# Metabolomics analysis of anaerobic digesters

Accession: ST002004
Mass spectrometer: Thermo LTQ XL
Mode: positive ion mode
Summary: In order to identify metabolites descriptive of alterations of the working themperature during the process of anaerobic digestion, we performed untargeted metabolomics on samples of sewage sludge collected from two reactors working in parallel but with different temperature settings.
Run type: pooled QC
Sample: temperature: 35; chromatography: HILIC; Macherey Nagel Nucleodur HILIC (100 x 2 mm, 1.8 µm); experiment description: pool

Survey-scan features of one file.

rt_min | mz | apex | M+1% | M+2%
4.42 | 162.946 | 1.4e4 | - | -
4.43 | 99.055 | 1.0e4 | - | -
4.46 | 164.037 | 1.1e4 | - | -
4.48 | 69.044 | 2.7e5 | - | -
4.48 | 189.123 | 1.1e4 | - | -
4.49 | 60.044 | 2.7e5 | - | -
4.49 | 59.060 | 1.5e5 | - | -
4.49 | 64.015 | 1.4e5 | - | -
4.49 | 142.016 | 5.0e4 | - | -
4.49 | 168.122 | 7.7e3 | - | -
4.54 | 118.086 | 1.1e4 | - | -
4.56 | 99.055 | 1.2e4 | - | -
4.57 | 79.989 | 3.6e5 | - | -
4.57 | 113.071 | 8.0e3 | - | -
4.59 | 164.110 | 1.4e5 | - | -
4.59 | 226.180 | 9.6e4 | 9 | -
4.59 | 302.243 | 1.2e4 | - | -
4.59 | 379.245 | 8.6e3 | - | -
4.60 | 552.264 | 1.2e4 | - | -
4.60 | 295.226 | 7.7e3 | - | -
4.62 | 69.044 | 2.8e5 | - | -
4.63 | 114.091 | 1.1e4 | - | -
4.65 | 59.060 | 1.5e5 | - | -
4.65 | 137.043 | 2.4e4 | - | -
4.65 | 336.202 | 8.6e3 | - | -
4.67 | 89.079 | 1.1e4 | - | -
4.67 | 137.058 | 7.9e3 | - | -
4.68 | 365.157 | 9.7e3 | - | -
4.70 | 230.175 | 1.6e4 | - | -
4.71 | 69.044 | 2.8e5 | - | -
4.71 | 165.113 | 8.9e3 | - | -
4.71 | 73.039 | 7.8e3 | - | -
4.73 | 60.044 | 3.2e5 | - | -
4.73 | 59.060 | 1.8e5 | - | -
4.73 | 139.050 | 6.1e4 | - | -
4.73 | 113.070 | 1.1e4 | - | -
4.74 | 64.015 | 2.0e5 | - | -
4.76 | 286.105 | 9.2e3 | - | -
4.77 | 69.044 | 3.2e5 | - | -
4.77 | 272.197 | 8.8e3 | - | -
4.77 | 288.117 | 8.6e3 | - | -
4.79 | 59.060 | 1.6e5 | - | -
4.79 | 136.063 | 8.2e3 | - | -
4.84 | 126.066 | 8.2e4 | - | -
4.84 | 242.080 | 3.8e4 | - | -
4.84 | 124.087 | 8.2e3 | - | -
4.87 | 466.227 | 9.5e3 | - | -
4.90 | 162.946 | 1.3e4 | - | -
4.91 | 114.091 | 1.4e4 | - | -
4.93 | 164.110 | 1.9e5 | - | -
4.93 | 73.039 | 8.4e3 | - | -
4.93 | 288.117 | 7.7e3 | - | -
4.95 | 60.044 | 3.0e5 | 2 | -
4.95 | 171.149 | 7.6e4 | - | -
4.98 | 60.044 | 2.6e5 | 2 | -
4.99 | 69.044 | 3.0e5 | - | -
4.99 | 64.015 | 2.1e5 | - | -
4.99 | 144.982 | 7.4e4 | - | -
4.99 | 81.988 | 2.5e4 | - | -
4.99 | 286.108 | 1.0e4 | - | -
5.01 | 136.061 | 3.0e5 | - | -
5.04 | 112.895 | 8.2e3 | - | -
5.04 | 100.112 | 7.7e3 | - | -
5.05 | 69.044 | 3.4e5 | - | -
5.05 | 60.044 | 3.1e5 | - | -
5.05 | 164.110 | 2.4e5 | - | -
5.05 | 159.043 | 7.8e4 | - | -
5.05 | 73.039 | 1.3e4 | - | -
5.07 | 372.036 | 9.9e3 | - | -
5.07 | 99.055 | 9.1e3 | - | -
5.10 | 259.107 | 1.2e4 | - | -
5.10 | 286.106 | 1.1e4 | - | -
5.12 | 59.060 | 2.2e5 | - | -
5.12 | 83.060 | 2.9e4 | - | -
5.12 | 111.066 | 2.8e4 | - | -
5.13 | 126.066 | 1.0e5 | - | -
5.13 | 179.972 | 1.7e4 | - | -
5.15 | 270.091 | 4.0e4 | - | -
5.16 | 69.044 | 3.4e5 | - | -
5.16 | 141.065 | 1.5e4 | - | -
5.16 | 391.284 | 1.2e4 | - | -
5.18 | 165.113 | 1.3e4 | - | -
5.19 | 64.015 | 2.4e5 | - | -
5.21 | 168.122 | 8.6e3 | - | -
5.23 | 399.260 | 1.8e4 | - | -
5.24 | 370.295 | 3.1e4 | - | -
5.24 | 288.117 | 9.1e3 | - | -
5.26 | 59.060 | 2.3e5 | - | -
5.26 | 165.109 | 9.1e3 | - | -
5.27 | 268.097 | 1.4e4 | - | -
5.27 | 112.050 | 1.0e4 | - | -
5.27 | 458.350 | 9.4e3 | - | -
5.27 | 415.324 | 7.7e3 | - | -
5.29 | 60.044 | 3.1e5 | - | -
5.29 | 161.092 | 2.6e4 | - | -
5.30 | 307.044 | 5.1e4 | 13 | -
5.30 | 216.159 | 9.9e3 | - | -
5.30 | 356.156 | 7.7e3 | - | -
5.33 | 60.044 | 3.1e5 | - | -
5.33 | 64.015 | 2.8e5 | - | -
5.33 | 59.060 | 2.3e5 | - | -
5.33 | 113.045 | 9.0e3 | - | -
5.33 | 325.072 | 8.9e3 | - | -
5.35 | 242.113 | 6.5e4 | - | -
5.35 | 554.193 | 1.2e4 | - | -
5.35 | 165.113 | 1.2e4 | - | -
5.36 | 300.201 | 8.8e3 | - | -
5.38 | 60.044 | 3.4e5 | 1 | -
5.38 | 175.107 | 2.5e4 | - | -
5.38 | 389.257 | 1.1e4 | - | -
5.39 | 126.066 | 8.7e4 | - | -
5.39 | 284.099 | 1.6e4 | - | -
5.39 | 288.117 | 1.5e4 | - | -
5.41 | 570.456 | 8.0e3 | - | -
5.43 | 81.044 | 8.5e3 | - | -
5.44 | 79.029 | 7.7e3 | - | -
5.46 | 59.060 | 2.5e5 | - | -
5.46 | 286.122 | 1.3e4 | - | -
5.46 | 131.081 | 8.8e3 | - | -
5.50 | 59.060 | 2.6e5 | - | -
5.50 | 113.070 | 1.9e4 | - | -
5.50 | 371.298 | 1.1e4 | - | -
5.50 | 193.143 | 1.0e4 | - | -
5.50 | 80.993 | 8.4e3 | - | -
5.50 | 496.420 | 8.2e3 | - | -
5.52 | 143.081 | 1.6e4 | - | -
5.52 | 259.107 | 8.7e3 | - | -
5.53 | 64.015 | 3.4e5 | 1 | -
5.53 | 168.068 | 1.4e4 | - | -
5.55 | 263.009 | 1.2e4 | - | -
5.56 | 60.044 | 3.6e5 | - | -
5.56 | 177.032 | 7.6e4 | - | -
5.56 | 151.096 | 1.7e4 | - | -
5.56 | 123.091 | 1.5e4 | - | -
5.56 | 166.097 | 8.8e3 | - | -
5.58 | 74.096 | 6.5e4 | - | -
5.58 | 118.086 | 1.9e4 | - | -
5.59 | 60.044 | 3.4e5 | - | -
5.59 | 380.191 | 2.2e4 | - | -
5.59 | 288.117 | 1.2e4 | - | -
5.61 | 266.088 | 1.2e4 | - | -
5.61 | 363.164 | 9.9e3 | - | -
5.61 | 105.042 | 9.6e3 | - | -
5.64 | 251.069 | 2.1e4 | - | -
5.64 | 286.105 | 1.6e4 | - | -
5.64 | 269.106 | 1.1e4 | - | -
5.64 | 112.895 | 9.4e3 | - | -
5.64 | 96.922 | 9.0e3 | - | -
5.66 | 286.107 | 2.2e4 | - | -
5.66 | 300.965 | 7.7e3 | - | -
5.67 | 99.055 | 9.4e3 | - | -
5.67 | 286.124 | 9.1e3 | - | -
5.67 | 105.042 | 8.0e3 | - | -
5.69 | 195.122 | 1.3e4 | - | -
5.69 | 289.113 | 8.9e3 | - | -
5.70 | 60.044 | 3.5e5 | - | -
5.70 | 59.060 | 3.2e5 | - | -
5.70 | 409.182 | 1.5e4 | - | -
5.72 | 269.080 | 8.5e4 | - | -
5.72 | 251.077 | 1.8e4 | - | -
5.72 | 114.091 | 1.6e4 | - | -
5.72 | 389.257 | 1.4e4 | - | -
5.73 | 83.060 | 3.0e4 | - | -
5.73 | 199.188 | 8.4e3 | - | -
5.75 | 286.120 | 2.1e4 | - | -
5.76 | 168.933 | 1.1e4 | - | -
5.76 | 79.988 | 1.1e4 | - | -
5.78 | 137.045 | 3.3e5 | - | -
5.78 | 228.196 | 9.6e3 | - | -
5.78 | 187.107 | 8.1e3 | - | -
5.79 | 288.117 | 1.5e4 | - | -
5.79 | 73.039 | 1.2e4 | - | -
5.79 | 308.170 | 8.6e3 | - | -
5.79 | 286.098 | 8.4e3 | - | -
5.81 | 388.254 | 7.7e4 | - | -
5.81 | 200.902 | 1.2e4 | - | -
5.81 | 223.038 | 9.4e3 | - | -
5.82 | 60.044 | 2.9e5 | 2 | -
5.82 | 112.050 | 2.1e5 | - | -
5.82 | 286.107 | 2.7e4 | - | -
5.82 | 370.331 | 1.2e4 | - | -
5.82 | 268.190 | 8.4e3 | - | -
5.82 | 271.076 | 7.8e3 | - | -
5.84 | 83.060 | 4.4e4 | - | -
5.85 | 59.060 | 3.5e5 | - | -
5.85 | 137.045 | 2.8e5 | - | -
5.85 | 81.988 | 4.7e4 | - | -
5.85 | 165.113 | 2.3e4 | - | -
5.85 | 205.118 | 1.8e4 | - | -
5.87 | 512.414 | 8.2e3 | - | -
5.88 | 96.921 | 8.7e3 | - | -
5.91 | 60.044 | 2.9e5 | - | -
5.91 | 268.097 | 2.1e4 | 24 | -
5.91 | 145.097 | 1.9e4 | - | -
5.91 | 242.284 | 9.0e3 | - | -
5.91 | 286.101 | 8.4e3 | - | -
5.93 | 64.015 | 2.6e5 | - | -
5.93 | 129.065 | 1.9e4 | - | -
5.93 | 389.062 | 8.7e3 | - | -
5.94 | 137.045 | 1.7e5 | - | -
5.94 | 214.989 | 9.4e3 | - | -
5.96 | 112.895 | 1.2e4 | - | -
5.96 | 286.129 | 8.4e3 | - | -
5.98 | 414.321 | 2.5e4 | - | -
5.98 | 286.121 | 2.4e4 | - | -
5.98 | 364.091 | 1.5e4 | - | -
5.98 | 168.051 | 8.5e3 | - | -
5.99 | 64.015 | 3.6e5 | - | -
5.99 | 181.028 | 2.0e4 | - | -
5.99 | 526.430 | 1.6e4 | - | -
6.01 | 89.079 | 1.0e4 | - | -
6.02 | 144.982 | 1.7e5 | - | -
6.02 | 307.036 | 1.3e4 | - | -
6.02 | 103.955 | 1.0e4 | - | -
6.02 | 258.242 | 8.0e3 | - | -
6.04 | 553.209 | 2.3e4 | - | -
6.04 | 288.253 | 1.6e4 | - | -
6.04 | 571.220 | 1.2e4 | - | -
6.04 | 326.066 | 1.2e4 | - | -
6.04 | 240.065 | 7.7e3 | - | -
6.05 | 166.072 | 1.6e4 | - | -
6.05 | 151.096 | 1.0e4 | - | -
6.05 | 260.933 | 1.0e4 | - | -
6.05 | 284.222 | 8.9e3 | - | -
6.05 | 113.045 | 8.3e3 | - | -
6.07 | 386.238 | 2.5e4 | - | -
6.07 | 368.028 | 1.8e4 | - | -
6.07 | 222.097 | 7.7e3 | - | -
6.08 | 441.343 | 1.5e4 | - | -
6.08 | 286.097 | 8.5e3 | - | -
6.08 | 330.336 | 8.1e3 | - | -
6.10 | 152.056 | 3.4e5 | - | -
6.10 | 514.207 | 1.1e4 | - | -
6.10 | 328.322 | 8.7e3 | - | -
6.11 | 515.243 | 5.6e4 | - | -
6.11 | 124.087 | 1.2e4 | - | -
6.13 | 146.980 | 5.5e4 | - | -
6.13 | 228.092 | 9.7e3 | - | -
6.13 | 113.047 | 9.5e3 | - | -
6.14 | 60.044 | 2.9e5 | - | -
6.14 | 127.086 | 1.3e4 | - | -
6.14 | 333.263 | 9.4e3 | - | -
6.14 | 242.284 | 8.1e3 | - | -
6.14 | 331.046 | 7.7e3 | - | -
6.16 | 64.015 | 2.7e5 | - | -
6.16 | 83.060 | 2.7e4 | - | -
6.16 | 318.300 | 2.3e4 | 18 | -
6.16 | 516.247 | 1.7e4 | - | -
6.16 | 166.097 | 8.2e3 | - | -
6.17 | 69.044 | 3.6e5 | - | -
6.17 | 513.203 | 3.9e4 | - | -
6.17 | 112.895 | 1.4e4 | - | -
6.17 | 458.348 | 1.3e4 | - | -
6.17 | 258.181 | 9.6e3 | - | -
6.17 | 269.100 | 7.8e3 | - | -
6.19 | 404.249 | 2.2e4 | - | -
6.19 | 166.974 | 2.0e4 | - | -
6.19 | 206.025 | 9.9e3 | - | -
6.20 | 324.069 | 1.8e5 | 8 | -
6.20 | 113.047 | 1.3e4 | - | -
6.22 | 181.028 | 1.5e4 | - | -
6.22 | 114.892 | 8.1e3 | - | -
6.23 | 165.109 | 3.4e4 | - | -
6.23 | 114.091 | 1.7e4 | - | -
6.23 | 140.001 | 1.5e4 | - | -
6.23 | 372.347 | 1.2e4 | - | -
6.23 | 228.103 | 8.7e3 | - | -
6.23 | 200.023 | 8.7e3 | - | -
6.25 | 113.071 | 2.8e4 | - | -
6.25 | 268.097 | 2.5e4 | - | -
6.25 | 294.154 | 1.4e4 | - | -
6.25 | 113.047 | 1.0e4 | - | -
6.25 | 344.166 | 9.1e3 | - | -
6.25 | 289.113 | 7.8e3 | - | -
6.26 | 182.948 | 2.5e4 | - | -
6.26 | 112.895 | 2.1e4 | - | -
6.26 | 286.122 | 1.8e4 | - | -
6.26 | 286.107 | 1.8e4 | - | -
6.26 | 228.102 | 1.2e4 | - | -
6.26 | 228.093 | 1.2e4 | - | -
6.26 | 96.922 | 1.1e4 | - | -
6.26 | 198.922 | 1.0e4 | - | -
6.26 | 192.141 | 9.4e3 | - | -
6.29 | 165.109 | 4.9e4 | - | -
6.29 | 326.068 | 1.3e4 | - | -
6.29 | 96.921 | 1.1e4 | - | -
6.29 | 136.940 | 1.0e4 | - | -
6.29 | 164.106 | 9.7e3 | - | -
6.29 | 146.094 | 9.5e3 | - | -
6.29 | 126.066 | 9.5e3 | - | -
6.31 | 433.283 | 2.0e4 | - | -
6.31 | 315.084 | 1.8e4 | - | -
6.31 | 138.091 | 1.1e4 | - | -
6.32 | 306.264 | 1.2e4 | - | -
6.34 | 266.053 | 5.5e4 | - | -
6.34 | 431.267 | 7.9e3 | - | -
6.35 | 120.966 | 1.4e4 | - | -
6.37 | 124.086 | 2.2e4 | - | -
6.38 | 432.280 | 8.2e4 | - | -
6.38 | 453.209 | 2.5e4 | - | -
6.38 | 302.305 | 2.0e4 | - | -
6.38 | 408.332 | 7.7e3 | - | -
6.40 | 469.338 | 1.1e4 | - | -
6.41 | 457.194 | 1.4e4 | - | -
6.43 | 339.141 | 9.4e4 | 18 | -
6.43 | 229.101 | 6.0e4 | 12 | -
6.44 | 104.992 | 2.0e4 | - | -
6.44 | 469.203 | 1.3e4 | - | -
6.44 | 59.059 | 8.8e3 | - | -
6.44 | 455.172 | 7.7e3 | - | -
6.46 | 430.264 | 2.3e4 | - | -
6.46 | 164.106 | 1.5e4 | - | -
6.46 | 228.093 | 1.0e4 | - | -
6.47 | 165.109 | 5.1e4 | 7 | -
6.47 | 286.150 | 3.4e4 | - | -
6.47 | 448.275 | 2.4e4 | - | -
6.47 | 112.047 | 1.2e4 | - | -
6.47 | 268.099 | 8.8e3 | - | -
6.47 | 250.079 | 8.1e3 | - | -
6.49 | 83.060 | 1.3e4 | - | -
6.49 | 113.047 | 8.8e3 | - | -
6.49 | 385.235 | 8.5e3 | - | -
6.50 | 344.227 | 9.0e3 | - | -
6.54 | 254.175 | 5.6e4 | 14 | -
6.54 | 124.087 | 2.8e4 | - | -
6.54 | 379.147 | 2.1e4 | - | -
6.54 | 136.940 | 9.6e3 | - | -
6.54 | 326.068 | 9.1e3 | - | -
6.54 | 451.194 | 8.7e3 | - | -
6.54 | 95.060 | 7.8e3 | - | -
6.57 | 112.052 | 2.3e4 | - | -
6.57 | 113.071 | 2.0e4 | - | -
6.58 | 341.156 | 8.4e3 | - | -
6.60 | 453.360 | 1.6e4 | - | -
6.60 | 522.596 | 9.2e3 | - | -
6.60 | 112.054 | 8.2e3 | - | -
6.60 | 113.047 | 7.9e3 | - | -
6.61 | 69.044 | 9.8e4 | - | -
6.61 | 495.194 | 3.1e4 | - | -
6.61 | 453.356 | 1.6e4 | - | -
6.61 | 526.430 | 1.0e4 | - | -
6.61 | 267.172 | 9.4e3 | - | -
6.61 | 435.327 | 9.1e3 | - | -
6.63 | 453.325 | 2.0e4 | - | -
6.63 | 475.338 | 1.4e4 | - | -
6.63 | 112.896 | 1.4e4 | - | -
6.64 | 453.332 | 2.1e4 | - | -
6.64 | 164.106 | 1.1e4 | - | -
6.66 | 454.336 | 1.2e4 | - | -
6.66 | 104.992 | 1.0e4 | - | -
6.67 | 511.395 | 2.7e5 | - | -
6.67 | 471.182 | 6.6e4 | 25 | -
6.67 | 497.235 | 3.3e4 | - | -
6.67 | 290.085 | 1.1e4 | - | -
6.67 | 95.024 | 9.9e3 | - | -
6.69 | 60.044 | 3.1e5 | - | -
6.69 | 306.060 | 8.8e4 | 13 | -
6.69 | 165.109 | 4.1e4 | - | -
6.69 | 498.400 | 1.1e4 | - | -
6.69 | 325.072 | 9.4e3 | - | -
6.70 | 453.328 | 2.2e4 | - | -
6.70 | 496.420 | 8.5e3 | - | -
6.72 | 512.399 | 5.5e4 | 19 | -
6.72 | 269.107 | 2.7e4 | - | -
6.72 | 453.362 | 1.7e4 | - | -
6.72 | 190.012 | 1.6e4 | - | -
6.72 | 511.188 | 1.3e4 | - | -
6.72 | 475.310 | 1.3e4 | - | -
6.73 | 475.314 | 1.6e4 | - | -
6.73 | 475.344 | 1.1e4 | - | -
6.73 | 459.351 | 9.8e3 | - | -
6.73 | 152.059 | 9.8e3 | - | -
6.75 | 476.306 | 9.3e4 | 24 | -
6.75 | 326.378 | 1.2e4 | - | -
6.75 | 183.062 | 9.7e3 | - | -
6.76 | 60.044 | 3.0e5 | - | -
6.76 | 342.212 | 6.3e4 | 18 | -
6.76 | 363.141 | 2.0e4 | - | -
6.76 | 245.096 | 1.9e4 | - | -
6.76 | 83.060 | 1.7e4 | - | -
6.76 | 302.269 | 9.5e3 | - | -
6.76 | 365.178 | 9.1e3 | - | -
6.78 | 406.202 | 1.8e5 | - | -
6.78 | 64.015 | 5.8e4 | - | -
6.78 | 326.157 | 1.3e4 | - | -
6.78 | 394.352 | 1.1e4 | - | -
6.78 | 502.372 | 1.1e4 | - | -
6.78 | 334.295 | 1.0e4 | - | -
6.78 | 136.940 | 9.3e3 | - | -
6.78 | 151.096 | 9.1e3 | - | -
6.78 | 355.136 | 7.6e3 | - | -
6.79 | 378.321 | 8.9e3 | - | -
6.81 | 244.093 | 2.5e5 | - | -
6.81 | 360.222 | 4.1e4 | 24 | -
6.81 | 487.178 | 2.8e4 | - | -
6.81 | 381.152 | 2.5e4 | - | -
6.81 | 113.054 | 8.4e3 | - | -
6.82 | 230.247 | 2.8e4 | - | -
6.82 | 529.198 | 1.0e4 | - | -
6.84 | 407.205 | 4.5e4 | - | -
